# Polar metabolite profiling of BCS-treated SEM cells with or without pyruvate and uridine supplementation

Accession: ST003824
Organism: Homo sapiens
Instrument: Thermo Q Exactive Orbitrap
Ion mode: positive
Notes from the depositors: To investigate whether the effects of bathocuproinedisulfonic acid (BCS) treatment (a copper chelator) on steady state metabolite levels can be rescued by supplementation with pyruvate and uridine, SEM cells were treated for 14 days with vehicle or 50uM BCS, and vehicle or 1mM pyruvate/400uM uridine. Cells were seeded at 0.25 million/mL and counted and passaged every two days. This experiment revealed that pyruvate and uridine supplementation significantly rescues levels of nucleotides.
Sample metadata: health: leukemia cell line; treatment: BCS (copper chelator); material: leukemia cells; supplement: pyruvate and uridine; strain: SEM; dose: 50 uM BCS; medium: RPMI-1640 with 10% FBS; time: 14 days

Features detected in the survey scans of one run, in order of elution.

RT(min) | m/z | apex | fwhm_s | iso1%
17.88 | 803.277 | 2.7e5 | 19 | -
17.88 | 795.730 | 2.6e5 | 22 | -
17.88 | 697.314 | 2.3e5 | 25 | -
17.88 | 827.735 | 2.2e5 | 13 | -
17.88 | 169.979 | 2.1e5 | 23 | -
17.88 | 510.849 | 2.1e5 | 23 | -
17.88 | 520.337 | 2.0e5 | 21 | -
17.88 | 666.817 | 1.9e5 | 12 | -
17.88 | 876.769 | 1.8e5 | 21 | -
17.88 | 885.787 | 1.8e5 | 19 | -
17.88 | 82.026 | 1.6e5 | 12 | -
17.88 | 896.277 | 1.6e5 | 19 | -
17.88 | 80.084 | 1.3e5 | 16 | -
17.88 | 100.751 | 1.1e5 | 10 | -
17.88 | 91.420 | 9.3e4 | 7 | -
17.88 | 103.194 | 9.0e4 | 22 | -
17.88 | 85.219 | 8.6e4 | 25 | -
17.90 | 731.746 | 5.6e5 | 19 | -
17.90 | 539.846 | 5.5e5 | 18 | -
17.90 | 319.902 | 5.3e5 | 26 | -
17.90 | 793.758 | 4.9e5 | 21 | -
17.90 | 292.875 | 4.3e5 | 23 | -
17.90 | 128.942 | 4.1e5 | 21 | -
17.90 | 835.751 | 3.7e5 | 21 | -
17.90 | 750.293 | 3.2e5 | 12 | -
17.90 | 783.770 | 3.2e5 | 18 | -
17.90 | 332.867 | 2.9e5 | 22 | -
17.90 | 572.847 | 2.9e5 | 19 | -
17.90 | 846.737 | 2.8e5 | 19 | -
17.90 | 441.295 | 2.7e5 | 25 | -
17.90 | 102.974 | 2.6e5 | 21 | -
17.90 | 635.316 | 2.6e5 | 15 | -
17.90 | 248.930 | 2.5e5 | 19 | -
17.90 | 274.889 | 2.4e5 | 18 | -
17.90 | 887.259 | 2.3e5 | 15 | -
17.90 | 888.697 | 2.2e5 | 10 | -
17.90 | 912.686 | 2.2e5 | 10 | -
17.90 | 624.825 | 2.0e5 | 12 | -
17.90 | 226.904 | 1.9e5 | 26 | -
17.90 | 464.853 | 1.9e5 | 9 | -
17.90 | 801.806 | 1.8e5 | 19 | -
17.90 | 926.778 | 1.5e5 | 18 | -
17.90 | 540.348 | 1.5e5 | 13 | -
17.90 | 75.199 | 1.2e5 | 23 | -
17.90 | 235.012 | 1.2e5 | 29 | -
17.90 | 862.801 | 1.1e5 | 22 | -
17.90 | 484.841 | 1.1e5 | 35 | -
17.93 | 972.711 | 5.0e5 | 16 | -
17.93 | 981.731 | 4.9e5 | 18 | -
17.93 | 979.759 | 3.9e5 | 19 | -
17.93 | 316.919 | 3.7e5 | 26 | -
17.93 | 213.145 | 3.0e5 | 19 | -
17.93 | 679.264 | 2.8e5 | 12 | -
17.93 | 842.791 | 2.8e5 | 19 | -
17.93 | 70.753 | 2.6e5 | 16 | -
17.93 | 606.291 | 2.5e5 | 23 | -
17.93 | 994.695 | 2.3e5 | 26 | -
17.93 | 817.713 | 2.3e5 | 21 | -
17.93 | 294.872 | 2.3e5 | 13 | -
17.93 | 615.306 | 2.2e5 | 12 | -
17.93 | 708.305 | 2.2e5 | 23 | 101
17.93 | 983.702 | 2.1e5 | 19 | -
17.93 | 971.241 | 2.0e5 | 25 | -
17.93 | 918.262 | 1.9e5 | 21 | -
17.93 | 89.416 | 1.5e5 | 13 | -
17.93 | 342.894 | 1.5e5 | 23 | -
17.93 | 104.008 | 1.4e5 | 15 | -
17.93 | 91.420 | 1.1e5 | 6 | -
17.93 | 91.859 | 1.0e5 | 18 | -
17.95 | 908.740 | 5.7e5 | 13 | -
17.95 | 762.756 | 5.4e5 | 19 | -
17.95 | 895.777 | 5.1e5 | 22 | -
17.95 | 169.949 | 4.5e5 | 26 | -
17.95 | 398.882 | 4.5e5 | 19 | -
17.95 | 919.733 | 4.0e5 | 13 | -
17.95 | 899.722 | 4.0e5 | 9 | -
17.95 | 356.911 | 3.9e5 | 13 | -
17.95 | 837.715 | 3.9e5 | 28 | -
17.95 | 84.963 | 3.9e5 | 25 | -
17.95 | 170.950 | 3.7e5 | 28 | -
17.95 | 834.280 | 3.5e5 | 10 | 60
17.95 | 784.728 | 3.3e5 | 21 | -
17.95 | 593.327 | 3.2e5 | 15 | -
17.95 | 477.844 | 3.1e5 | 23 | -
17.95 | 666.317 | 3.0e5 | 12 | -
17.95 | 876.268 | 2.9e5 | 18 | -
17.95 | 73.196 | 2.9e5 | 22 | -
17.95 | 332.914 | 2.8e5 | 16 | -
17.95 | 770.303 | 2.7e5 | 13 | -
17.95 | 168.953 | 2.7e5 | 13 | -
17.95 | 466.853 | 2.6e5 | 25 | -
17.95 | 497.854 | 2.6e5 | 22 | -
17.95 | 302.904 | 2.3e5 | 25 | -
17.95 | 814.270 | 2.2e5 | 18 | -
17.95 | 266.943 | 2.2e5 | 15 | -
17.95 | 844.715 | 2.1e5 | 21 | -
17.95 | 75.200 | 2.1e5 | 16 | -
17.95 | 72.757 | 2.1e5 | 16 | -
17.95 | 77.642 | 2.1e5 | 16 | -
17.95 | 168.938 | 2.0e5 | 32 | -
17.95 | 699.286 | 1.9e5 | 10 | -
17.95 | 438.830 | 1.9e5 | 15 | -
17.95 | 590.853 | 1.9e5 | 13 | -
17.95 | 857.729 | 1.9e5 | 21 | -
17.95 | 504.803 | 1.8e5 | 22 | -
17.95 | 70.315 | 1.8e5 | 21 | -
17.95 | 236.933 | 1.7e5 | 22 | -
17.95 | 442.898 | 1.7e5 | 26 | -
17.95 | 298.921 | 1.6e5 | 26 | -
17.95 | 921.704 | 1.6e5 | 21 | -
17.95 | 868.721 | 1.6e5 | 16 | -
17.95 | 584.307 | 1.6e5 | 16 | -
17.95 | 551.339 | 1.5e5 | 13 | -
17.95 | 678.806 | 1.5e5 | 23 | -
17.95 | 562.326 | 1.4e5 | 19 | -
17.95 | 77.642 | 1.3e5 | 22 | -
17.95 | 728.315 | 1.3e5 | 29 | -
17.95 | 77.639 | 1.3e5 | 21 | -
17.95 | 82.089 | 1.3e5 | 22 | -
17.95 | 825.262 | 1.1e5 | 12 | -
17.98 | 674.829 | 5.6e5 | 19 | -
17.98 | 877.739 | 4.5e5 | 15 | -
17.98 | 677.304 | 4.2e5 | 12 | -
17.98 | 888.734 | 4.2e5 | 16 | 66
17.98 | 413.264 | 3.3e5 | 29 | -
17.98 | 961.720 | 3.2e5 | 22 | -
17.98 | 297.920 | 2.9e5 | 23 | -
17.98 | 739.307 | 2.9e5 | 25 | 136
17.98 | 943.680 | 2.7e5 | 21 | -
17.98 | 647.778 | 2.7e5 | 19 | -
17.98 | 572.819 | 2.6e5 | 7 | -
17.98 | 624.324 | 2.4e5 | 19 | -
17.98 | 320.902 | 2.3e5 | 28 | -
17.98 | 559.852 | 2.3e5 | 26 | -
17.98 | 753.736 | 2.2e5 | 16 | -
17.98 | 730.288 | 2.2e5 | 22 | -
17.98 | 655.326 | 2.1e5 | 23 | -
17.98 | 686.322 | 2.1e5 | 15 | -
17.98 | 438.877 | 2.0e5 | 16 | -
17.98 | 659.271 | 2.0e5 | 18 | -
17.98 | 866.716 | 2.0e5 | 13 | -
17.98 | 854.285 | 1.9e5 | 22 | -
17.98 | 604.319 | 1.9e5 | 13 | 101
17.98 | 890.699 | 1.7e5 | 18 | -
17.98 | 372.906 | 1.6e5 | 23 | -
17.98 | 812.297 | 1.5e5 | 10 | -
17.98 | 317.914 | 1.5e5 | 26 | -
17.98 | 73.195 | 1.4e5 | 21 | -
17.98 | 544.844 | 1.3e5 | 19 | -
18.00 | 358.916 | 5.6e5 | 26 | -
18.00 | 274.935 | 5.6e5 | 31 | -
18.00 | 274.897 | 4.9e5 | 25 | -
18.00 | 340.901 | 3.6e5 | 22 | -
18.00 | 422.883 | 3.2e5 | 26 | -
18.00 | 447.345 | 2.8e5 | 15 | -
18.00 | 128.967 | 2.8e5 | 21 | -
18.00 | 758.810 | 2.7e5 | 21 | -
18.00 | 719.296 | 2.7e5 | 22 | -
18.00 | 582.336 | 2.6e5 | 15 | -
18.00 | 930.723 | 2.6e5 | 22 | -
18.00 | 646.307 | 2.5e5 | 18 | -
18.00 | 340.862 | 2.5e5 | 19 | -
18.00 | 792.287 | 2.3e5 | 23 | 85
18.00 | 462.876 | 1.9e5 | 9 | -
18.00 | 414.267 | 1.8e5 | 15 | -
18.00 | 478.870 | 1.6e5 | 13 | -
18.00 | 898.250 | 1.6e5 | 15 | -
18.00 | 86.974 | 1.6e5 | 15 | -
18.00 | 550.869 | 1.5e5 | 10 | -
18.00 | 273.167 | 1.5e5 | 38 | -
18.00 | 301.139 | 1.4e5 | 25 | -
18.00 | 274.788 | 1.2e5 | 23 | -
18.00 | 141.138 | 1.1e5 | 56 | -
18.00 | 106.971 | 1.1e5 | 22 | -
18.00 | 72.757 | 1.1e5 | 25 | -
18.00 | 123.055 | 9.1e4 | 125 | -
18.02 | 815.741 | 4.7e5 | 18 | -
18.02 | 615.808 | 4.4e5 | 22 | 46
18.02 | 823.289 | 3.4e5 | 19 | 79
18.02 | 234.076 | 3.2e5 | 32 | -
18.02 | 717.826 | 3.1e5 | 22 | -
18.02 | 992.722 | 2.9e5 | 19 | -
18.02 | 773.748 | 2.8e5 | 18 | -
18.02 | 761.284 | 2.7e5 | 16 | -
18.02 | 907.270 | 2.6e5 | 19 | 166
18.02 | 822.735 | 2.3e5 | 15 | -
18.02 | 940.245 | 2.1e5 | 21 | -
18.02 | 865.275 | 2.0e5 | 28 | 79
18.02 | 722.773 | 2.0e5 | 25 | -
18.02 | 626.284 | 2.0e5 | 18 | 108
18.02 | 688.296 | 1.9e5 | 18 | -
18.02 | 215.125 | 1.8e5 | 28 | -
18.02 | 80.085 | 1.8e5 | 12 | -
18.02 | 951.229 | 1.8e5 | 16 | -
18.02 | 425.285 | 1.7e5 | 25 | -
18.02 | 84.970 | 1.6e5 | 15 | -
18.02 | 83.060 | 1.0e5 | 31 | -
18.02 | 84.531 | 1.0e5 | 19 | -
18.05 | 677.805 | 4.1e5 | 21 | -
18.05 | 937.771 | 3.8e5 | 19 | -
